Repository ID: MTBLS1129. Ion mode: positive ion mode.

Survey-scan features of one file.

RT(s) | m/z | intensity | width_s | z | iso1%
481 | 406.538 | 6.3e3 | 4 | - | -
481 | 460.268 | 4.4e3 | 16 | - | -
482 | 125.084 | 2.1e4 | 30 | - | -
482 | 118.064 | 1.1e4 | 15 | - | -
482 | 560.410 | 8.8e3 | 17 | - | -
482 | 247.167 | 5.1e3 | 9 | - | -
482 | 165.111 | 4.7e3 | 13 | - | -
482 | 384.310 | 4.5e3 | 4 | - | -
483 | 813.684 | 6.8e3 | 18 | - | -
483 | 111.091 | 5.8e3 | 12 | - | -
483 | 730.535 | 1.9e4 | 36 | 1 | 34
484 | 807.569 | 1.7e4 | 24 | - | -
484 | 199.187 | 9.5e3 | 140 | - | -
484 | 218.148 | 4.8e3 | 9 | - | -
484 | 236.070 | 6.7e3 | 3 | - | -
485 | 669.412 | 1.3e4 | 2 | - | -
485 | 450.290 | 1.1e4 | 65 | - | -
485 | 713.444 | 6.2e3 | 22 | 1 | 43
485 | 798.542 | 6.2e3 | 19 | - | -
485 | 867.539 | 6.2e3 | 31 | - | -
485 | 846.516 | 5.0e3 | 3 | - | -
485 | 158.963 | 5.0e3 | 35 | - | -
485 | 774.541 | 4.5e3 | 23 | - | -
485 | 726.511 | 1.7e4 | 3 | - | -
485 | 753.519 | 1.7e4 | 3 | - | -
485 | 768.578 | 1.2e4 | 2 | - | -
485 | 437.192 | 8.8e3 | 34 | - | -
485 | 758.563 | 7.6e3 | 30 | - | -
485 | 852.561 | 4.3e3 | 4 | 1 | 39
485 | 111.020 | 4.3e3 | 2 | - | -
486 | 625.390 | 2.2e4 | 37 | 1 | 33
486 | 236.073 | 7.0e3 | 3 | - | -
486 | 393.219 | 6.3e3 | 4 | - | -
487 | 704.522 | 7.9e3 | 18 | - | -
487 | 280.095 | 4.2e3 | 4 | - | -
487 | 546.394 | 5.3e3 | 8 | - | -
488 | 362.241 | 4.6e3 | 3 | - | -
488 | 681.575 | 1.5e4 | 4 | 1 | 44
488 | 896.541 | 6.9e3 | 7 | 1 | 48
488 | 670.416 | 4.5e3 | 9 | 1 | 25
488 | 463.201 | 4.4e3 | 4 | - | -
488 | 341.180 | 4.3e3 | 4 | - | -
488 | 813.534 | 4.3e3 | 8 | - | -
488 | 854.563 | 2.8e4 | 7 | 1 | 46
488 | 265.253 | 2.5e4 | 3 | - | -
488 | 726.505 | 2.4e4 | 6 | - | -
488 | 768.579 | 1.7e4 | 3 | 1 | 33
488 | 727.566 | 1.5e4 | 7 | 1 | 32
488 | 339.182 | 1.2e4 | 4 | - | -
488 | 850.551 | 1.2e4 | 6 | 1 | 34
488 | 301.074 | 1.1e4 | 14 | 1 | 21
488 | 820.518 | 8.4e3 | 8 | 1 | 35
488 | 836.613 | 8.1e3 | 7 | 1 | 45
488 | 834.601 | 8.0e3 | 7 | - | -
488 | 700.489 | 7.7e3 | 7 | - | -
488 | 872.536 | 7.2e3 | 6 | 1 | 40
488 | 846.525 | 6.9e3 | 6 | - | -
488 | 378.210 | 6.8e3 | 3 | - | -
488 | 782.851 | 6.3e3 | 3 | - | -
488 | 824.541 | 5.3e3 | 8 | - | -
488 | 876.561 | 5.2e3 | 5 | - | -
488 | 776.509 | 5.0e3 | 6 | 1 | 29
488 | 765.503 | 4.9e3 | 6 | - | -
488 | 770.502 | 4.8e3 | 16 | 1 | 55
488 | 638.450 | 4.4e3 | 7 | - | -
488 | 739.563 | 4.4e3 | 5 | - | -
488 | 400.302 | 4.4e3 | 28 | 1 | 29
489 | 413.265 | 2.3e4 | 16 | - | -
489 | 380.208 | 1.8e4 | 4 | 1 | 22
489 | 832.579 | 1.7e4 | 20 | 1 | 33
489 | 835.661 | 1.4e4 | 7 | - | -
489 | 812.550 | 1.2e4 | 6 | - | -
489 | 651.563 | 1.0e4 | 3 | 1 | 40
489 | 582.368 | 9.5e3 | 27 | 1 | 18
489 | 766.556 | 9.3e3 | 7 | 1 | 29
489 | 896.532 | 7.3e3 | 2 | 1 | 45
489 | 327.226 | 6.6e3 | 4 | - | -
489 | 794.503 | 5.8e3 | 5 | 1 | 50
489 | 796.520 | 5.4e3 | 10 | - | -
489 | 349.182 | 5.2e3 | 61 | - | -
489 | 878.582 | 4.7e3 | 7 | 1 | 40
489 | 790.549 | 4.6e3 | 6 | - | -
489 | 158.153 | 4.6e3 | 38 | - | -
490 | 701.558 | 2.5e4 | 15 | 1 | 42
490 | 719.629 | 6.0e3 | 4 | 1 | 50
490 | 473.262 | 5.5e3 | 4 | 1 | 20
490 | 512.504 | 1.1e4 | 5 | 1 | 30
490 | 261.130 | 1.0e4 | 15 | - | -
490 | 220.023 | 5.4e3 | 10 | - | -
491 | 218.148 | 4.4e3 | 3 | - | -
491 | 184.073 | 9.2e3 | 32 | - | -
491 | 354.284 | 8.1e3 | 84 | - | -
491 | 705.589 | 5.3e3 | 7 | 1 | 35
491 | 790.561 | 4.3e3 | 13 | 1 | 39
492 | 185.114 | 8.1e3 | 125 | - | -
492 | 337.108 | 5.1e3 | 3 | - | -
492 | 834.602 | 4.2e3 | 17 | - | -
493 | 383.203 | 1.5e4 | 26 | - | -
493 | 494.563 | 1.2e4 | 3 | 1 | 36
493 | 229.142 | 9.8e3 | 3 | - | -
493 | 489.273 | 2.1e4 | 3 | 1 | 23
493 | 496.376 | 1.6e4 | 3 | 1 | 25
493 | 199.036 | 1.1e4 | 3 | - | -
493 | 473.522 | 9.8e3 | 2 | - | -
493 | 189.115 | 4.7e3 | 3 | - | -
493 | 280.095 | 4.6e3 | 4 | - | -
493 | 421.231 | 4.1e3 | 24 | - | -
494 | 359.243 | 9.1e3 | 3 | - | -
495 | 359.239 | 9.0e3 | 69 | - | -
495 | 548.377 | 1.4e4 | 4 | 1 | 37
495 | 568.565 | 4.9e3 | 4 | 1 | 38
495 | 384.308 | 4.3e3 | 8 | - | -
495 | 399.247 | 4.2e3 | 6 | - | -
496 | 489.360 | 8.2e3 | 21 | - | -
496 | 516.386 | 6.2e3 | 26 | - | -
496 | 560.413 | 4.6e3 | 28 | - | -
496 | 610.572 | 6.2e3 | 4 | 1 | 39
497 | 428.335 | 1.1e4 | 24 | - | -
497 | 229.139 | 1.0e4 | 7 | - | -
497 | 337.102 | 5.5e3 | 19 | 1 | 20
497 | 125.086 | 2.3e4 | 10 | - | -
497 | 336.325 | 7.3e3 | 4 | 1 | 27
497 | 162.102 | 5.1e3 | 128 | - | -
497 | 163.097 | 4.9e3 | 128 | - | -
497 | 230.141 | 4.1e3 | 7 | - | -
498 | 136.021 | 7.1e3 | 165 | - | -
498 | 189.114 | 5.2e3 | 6 | - | -
499 | 831.566 | 9.3e3 | 22 | - | -
499 | 248.055 | 4.9e3 | 7 | - | -
499 | 357.137 | 8.7e3 | 74 | - | -
499 | 247.163 | 6.0e3 | 10 | - | -
499 | 280.098 | 5.0e3 | 4 | - | -
500 | 217.104 | 1.3e4 | 42 | - | -
500 | 190.107 | 4.1e3 | 75 | - | -
500 | 582.370 | 5.5e3 | 11 | - | -
501 | 284.295 | 6.7e3 | 3 | - | -
501 | 229.142 | 1.0e4 | 3 | - | -
501 | 109.075 | 7.4e3 | 165 | - | -
501 | 812.547 | 4.3e3 | 3 | - | -
501 | 149.081 | 6.5e3 | 58 | - | -
501 | 812.532 | 4.7e3 | 3 | - | -
502 | 425.213 | 1.3e4 | 41 | - | -
502 | 247.167 | 7.0e3 | 14 | - | -
502 | 194.153 | 1.9e4 | 129 | 1 | 13
502 | 788.621 | 8.8e3 | 3 | - | -
502 | 312.091 | 8.0e3 | 4 | 1 | 18
502 | 341.302 | 6.8e3 | 3 | 1 | 26
503 | 633.149 | 1.2e4 | 2 | 1 | 56
503 | 371.101 | 4.7e3 | 2 | - | -
503 | 664.462 | 3.0e4 | 52 | - | -
503 | 685.433 | 2.4e4 | 12 | 1 | 40
503 | 709.510 | 1.8e4 | 15 | - | -
503 | 248.055 | 5.0e3 | 3 | - | -
503 | 788.610 | 8.8e3 | 13 | - | -
504 | 165.109 | 5.4e3 | 3 | - | -
504 | 607.390 | 5.0e3 | 14 | - | -
504 | 522.595 | 1.5e4 | 4 | 1 | 37
505 | 166.107 | 9.6e3 | 4 | - | -
505 | 406.265 | 8.3e3 | 18 | - | -
506 | 280.095 | 4.8e3 | 3 | - | -
506 | 710.511 | 4.1e3 | 11 | - | -
506 | 776.581 | 6.5e3 | 4 | 1 | 46
507 | 236.070 | 7.7e3 | 41 | - | -
507 | 776.590 | 7.2e3 | 3 | 1 | 41
508 | 280.098 | 4.6e3 | 2 | - | -
508 | 732.559 | 1.5e4 | 3 | 1 | 33
508 | 737.514 | 6.6e3 | 3 | 1 | 38
508 | 189.113 | 5.1e3 | 7 | - | -
508 | 567.378 | 1.4e4 | 3 | 1 | 29
508 | 638.605 | 4.3e3 | 5 | 1 | 44
509 | 688.533 | 2.1e4 | 4 | 1 | 38
509 | 693.490 | 1.2e4 | 4 | 1 | 37
509 | 889.523 | 4.1e3 | 37 | - | -
509 | 166.105 | 9.9e3 | 49 | - | -
510 | 644.508 | 2.5e4 | 4 | 1 | 35
510 | 649.465 | 2.0e4 | 4 | 1 | 38
510 | 164.117 | 4.4e3 | 124 | - | -
510 | 284.293 | 2.2e4 | 2 | - | -
510 | 280.094 | 8.8e3 | 11 | - | -
510 | 167.990 | 4.3e3 | 3 | - | -
511 | 600.481 | 2.6e4 | 3 | 1 | 30
511 | 229.139 | 1.2e4 | 15 | - | -
511 | 427.303 | 7.2e3 | 28 | - | -
511 | 828.549 | 6.7e3 | 10 | - | -
511 | 628.511 | 5.8e3 | 4 | - | -
511 | 165.112 | 5.5e3 | 63 | - | -
511 | 582.367 | 4.1e3 | 15 | - | -
511 | 556.456 | 2.1e4 | 4 | 1 | 37
511 | 584.486 | 9.3e3 | 4 | 1 | 37
511 | 247.167 | 7.0e3 | 11 | - | -
511 | 248.055 | 4.9e3 | 5 | - | -
511 | 540.461 | 1.1e4 | 4 | 1 | 33
511 | 512.429 | 7.9e3 | 4 | 1 | 35
512 | 473.361 | 1.6e4 | 4 | 1 | 27
512 | 280.098 | 4.5e3 | 3 | - | -
512 | 472.358 | 6.4e3 | 7 | - | -
513 | 125.083 | 2.7e4 | 8 | - | -
513 | 217.107 | 1.4e4 | 3 | - | -
514 | 261.130 | 1.3e4 | 21 | - | -
514 | 189.112 | 5.2e3 | 101 | - | -
515 | 230.141 | 4.3e3 | 14 | - | -
515 | 429.239 | 1.0e4 | 4 | 1 | 25
515 | 121.028 | 5.0e3 | 3 | - | -
515 | 167.033 | 4.7e3 | 4 | - | -
515 | 149.023 | 1.6e4 | 4 | - | -
515 | 413.634 | 5.0e3 | 2 | - | -
515 | 788.621 | 4.3e3 | 5 | - | -
516 | 150.102 | 7.0e3 | 82 | - | -
516 | 261.133 | 1.2e4 | 3 | - | -
516 | 166.106 | 1.0e4 | 8 | - | -
517 | 125.085 | 2.7e4 | 30 | - | -
517 | 280.098 | 4.7e3 | 3 | - | -
517 | 550.627 | 9.4e3 | 5 | 1 | 36
518 | 766.552 | 4.2e3 | 3 | - | -
518 | 401.342 | 1.1e4 | 3 | 1 | 31
519 | 234.040 | 2.4e4 | 144 | - | -
519 | 248.055 | 5.3e3 | 14 | - | -
520 | 261.130 | 1.1e4 | 17 | - | -
520 | 481.281 | 5.4e3 | 3 | 1 | 28
520 | 459.304 | 1.1e4 | 3 | 1 | 29
520 | 504.360 | 5.9e3 | 3 | 1 | 37
520 | 766.564 | 4.4e3 | 8 | - | -
520 | 403.235 | 5.1e3 | 3 | - | -
520 | 105.953 | 9.0e3 | 169 | - | -
520 | 220.026 | 6.6e3 | 5 | - | -
520 | 780.547 | 6.5e3 | 8 | - | -
521 | 229.142 | 1.0e4 | 7 | - | -
521 | 220.023 | 6.8e3 | 41 | 1 | 19
521 | 625.395 | 4.8e3 | 6 | - | -
522 | 149.082 | 5.9e3 | 116 | - | -
522 | 354.283 | 4.6e3 | 23 | - | -
523 | 229.139 | 9.9e3 | 18 | - | -
523 | 166.102 | 8.5e3 | 2 | - | -
524 | 494.314 | 4.3e3 | 34 | - | -
525 | 166.104 | 9.4e3 | 30 | - | -
525 | 321.315 | 6.0e3 | 3 | 1 | 25
525 | 785.581 | 4.6e3 | 7 | - | -
526 | 247.163 | 4.5e3 | 15 | - | -
526 | 732.552 | 7.4e3 | 38 | 1 | 46
527 | 406.267 | 4.2e3 | 10 | - | -
527 | 359.243 | 5.5e3 | 2 | - | -
528 | 229.142 | 9.3e3 | 4 | - | -
528 | 361.230 | 5.9e3 | 3 | - | -
529 | 537.343 | 7.8e3 | 8 | - | -
530 | 312.326 | 1.4e4 | 4 | 1 | 21
531 | 361.236 | 5.9e3 | 5 | - | -
531 | 560.501 | 1.5e4 | 8 | 1 | 35
531 | 419.313 | 4.6e3 | 7 | - | -
532 | 520.509 | 2.3e4 | 8 | 1 | 36
532 | 441.295 | 8.8e3 | 7 | - | -
532 | 561.504 | 5.6e3 | 8 | - | -
536 | 361.231 | 4.4e3 | 5 | - | -
536 | 229.142 | 7.8e3 | 3 | - | -
536 | 361.236 | 4.5e3 | 4 | - | -
540 | 284.294 | 2.5e4 | 1 | - | -
540 | 209.199 | 2.4e4 | 3 | - | -
540 | 332.331 | 1.7e4 | 3 | - | -
540 | 312.326 | 1.4e4 | 2 | 1 | 4
540 | 167.993 | 8.0e3 | 2 | - | -
540 | 280.094 | 7.9e3 | 2 | - | -
540 | 140.999 | 7.0e3 | 1 | - | -
541 | 146.980 | 1.5e4 | 154 | - | -
541 | 261.130 | 9.2e3 | 11 | - | -
542 | 759.569 | 9.6e3 | 23 | - | -
542 | 759.578 | 8.2e3 | 2 | 1 | 62
542 | 229.142 | 7.7e3 | 6 | - | -
543 | 166.108 | 8.5e3 | 6 | - | -
545 | 806.564 | 5.0e3 | 24 | - | -
546 | 229.139 | 6.8e3 | 3 | - | -
546 | 488.352 | 5.1e3 | 3 | 1 | 39
546 | 806.571 | 4.6e3 | 3 | - | -
547 | 758.567 | 2.2e4 | 39 | - | -
547 | 780.548 | 1.2e4 | 48 | - | -
549 | 149.931 | 2.0e4 | 72 | - | -
549 | 261.130 | 8.5e3 | 2 | - | -
549 | 781.552 | 5.0e3 | 32 | - | -
552 | 102.091 | 5.4e3 | 39 | - | -
553 | 220.026 | 5.4e3 | 3 | - | -
554 | 759.574 | 7.1e3 | 4 | 1 | 50
556 | 759.569 | 6.6e3 | 20 | - | -
558 | 166.103 | 8.6e3 | 6 | - | -
559 | 236.070 | 4.4e3 | 18 | - | -
561 | 147.931 | 2.3e4 | 72 | - | -
564 | 359.243 | 4.2e3 | 2 | - | -
566 | 220.023 | 6.0e3 | 21 | - | -
566 | 429.372 | 1.9e4 | 4 | 1 | 30
568 | 361.234 | 4.6e3 | 29 | - | -
569 | 166.106 | 8.6e3 | 7 | - | -
570 | 236.070 | 4.4e3 | 3 | - | -
570 | 209.201 | 2.5e4 | 2 | - | -
570 | 338.341 | 1.1e4 | 1 | 1 | 9
570 | 140.997 | 8.8e3 | 1 | - | -
570 | 312.321 | 7.2e3 | 3 | - | -
570 | 167.992 | 7.0e3 | 2 | - | -
570 | 393.210 | 6.8e3 | 2 | - | -
570 | 316.926 | 6.4e3 | 2 | - | -
570 | 318.928 | 4.1e3 | 2 | - | -
571 | 229.142 | 8.8e3 | 6 | - | -
571 | 229.139 | 9.7e3 | 13 | - | -
573 | 553.631 | 8.4e3 | 3 | 1 | 7
575 | 236.070 | 4.3e3 | 2 | - | -
576 | 361.237 | 5.0e3 | 6 | - | -
577 | 429.373 | 5.5e3 | 4 | 1 | 34
578 | 229.139 | 8.9e3 | 15 | - | -
579 | 488.356 | 5.2e3 | 39 | - | -
579 | 165.112 | 5.0e3 | 36 | - | -
580 | 620.435 | 4.2e3 | 37 | - | -
581 | 236.070 | 5.1e3 | 8 | - | -
582 | 236.073 | 4.7e3 | 3 | - | -
583 | 229.142 | 9.0e3 | 2 | - | -
586 | 220.023 | 5.8e3 | 3 | - | -
589 | 236.070 | 5.1e3 | 7 | - | -
589 | 124.202 | 7.1e3 | 134 | - | -
590 | 229.142 | 9.3e3 | 12 | - | -
591 | 532.389 | 5.7e3 | 3 | - | -
592 | 217.104 | 1.5e4 | 89 | - | -
592 | 229.139 | 9.2e3 | 3 | - | -
595 | 488.357 | 4.6e3 | 7 | - | -
596 | 163.097 | 4.2e3 | 6 | - | -
597 | 220.026 | 5.4e3 | 2 | - | -
598 | 236.070 | 5.3e3 | 4 | 1 | 16
598 | 137.107 | 5.1e3 | 139 | - | -
600 | 209.200 | 2.3e4 | 2 | - | -
600 | 338.341 | 2.0e4 | 2 | - | -
600 | 332.332 | 1.9e4 | 3 | - | -
600 | 310.309 | 1.5e4 | 3 | - | -
600 | 141.000 | 1.1e4 | 1 | - | -
600 | 167.991 | 9.0e3 | 2 | - | -
600 | 393.209 | 7.7e3 | 2 | - | -
600 | 316.926 | 6.8e3 | 3 | - | -
600 | 100.112 | 6.8e3 | 12 | - | -
601 | 220.023 | 5.8e3 | 19 | - | -
601 | 581.364 | 6.4e3 | 51 | 1 | 30
601 | 488.360 | 4.7e3 | 4 | - | -
602 | 576.408 | 6.5e3 | 42 | - | -
602 | 532.384 | 6.8e3 | 29 | - | -
603 | 488.353 | 5.0e3 | 3 | - | -
604 | 722.552 | 5.4e3 | 6 | 1 | 42
606 | 229.142 | 1.0e4 | 8 | - | -
607 | 450.290 | 4.2e3 | 47 | - | -
607 | 226.952 | 4.8e3 | 7 | - | -
607 | 488.359 | 4.8e3 | 4 | - | -
607 | 558.483 | 1.6e4 | 5 | 1 | 33
608 | 518.492 | 9.5e3 | 5 | 1 | 37
608 | 532.470 | 7.4e3 | 2 | - | -
608 | 492.478 | 5.6e3 | 6 | - | -
608 | 620.435 | 4.3e3 | 18 | - | -
609 | 758.569 | 4.4e3 | 7 | - | -
611 | 236.070 | 6.0e3 | 3 | - | -
611 | 581.366 | 5.9e3 | 8 | - | -
611 | 532.384 | 6.4e3 | 3 | - | -
612 | 229.139 | 9.4e3 | 8 | - | -
612 | 429.372 | 5.4e3 | 4 | - | -
612 | 430.376 | 5.0e3 | 6 | - | -
612 | 488.355 | 4.6e3 | 7 | - | -
613 | 247.167 | 4.2e3 | 28 | - | -
613 | 123.091 | 1.6e4 | 141 | - | -
614 | 532.379 | 6.4e3 | 3 | - | -
614 | 493.313 | 1.4e4 | 66 | - | -
614 | 532.387 | 6.6e3 | 6 | 1 | 31
614 | 413.268 | 5.1e3 | 7 | - | -
616 | 102.127 | 1.1e4 | 56 | 1 | 10
617 | 236.070 | 5.9e3 | 6 | - | -
617 | 165.115 | 4.4e3 | 4 | - | -
624 | 229.142 | 9.7e3 | 9 | - | -
627 | 625.391 | 6.8e3 | 4 | - | -
627 | 220.023 | 5.8e3 | 16 | 1 | 18
629 | 784.576 | 5.0e3 | 4 | - | -
629 | 768.571 | 4.1e3 | 3 | - | -
630 | 284.294 | 2.1e4 | 2 | - | -
630 | 140.998 | 1.1e4 | 2 | - | -
630 | 338.340 | 9.0e3 | 2 | - | -
631 | 150.102 | 7.8e3 | 7 | - | -
631 | 663.491 | 7.2e3 | 8 | 1 | 42
631 | 833.579 | 4.2e3 | 4 | - | -
631 | 111.091 | 1.6e4 | 4 | 1 | 9
632 | 97.076 | 1.0e4 | 5 | - | -
633 | 437.192 | 8.2e3 | 9 | 1 | 31
634 | 361.234 | 2.6e4 | 3 | - | -
635 | 106.059 | 2.6e4 | 1 | - | -
635 | 359.242 | 2.0e4 | 3 | 1 | 19
635 | 149.931 | 1.5e4 | 2 | - | -
635 | 229.141 | 1.4e4 | 3 | - | -
635 | 121.966 | 1.4e4 | 2 | - | -
635 | 301.074 | 9.0e3 | 3 | 1 | 20
635 | 326.876 | 8.8e3 | 3 | 1 | 17
635 | 447.905 | 8.2e3 | 3 | - | -
635 | 441.299 | 7.5e3 | 3 | - | -
635 | 243.941 | 5.6e3 | 3 | - | -
635 | 905.750 | 4.7e3 | 5 | 1 | 54
635 | 669.416 | 2.8e4 | 2 | 1 | 34
635 | 217.104 | 2.0e4 | 2 | - | -
635 | 166.107 | 1.7e4 | 6 | - | -
635 | 148.087 | 1.5e4 | 3 | - | -
635 | 713.437 | 1.2e4 | 3 | - | -
635 | 185.115 | 1.1e4 | 4 | 1 | 10
635 | 138.102 | 1.1e4 | 7 | - | -
635 | 189.113 | 8.4e3 | 6 | - | -
635 | 425.216 | 7.8e3 | 3 | - | -
635 | 162.101 | 7.0e3 | 3 | - | -
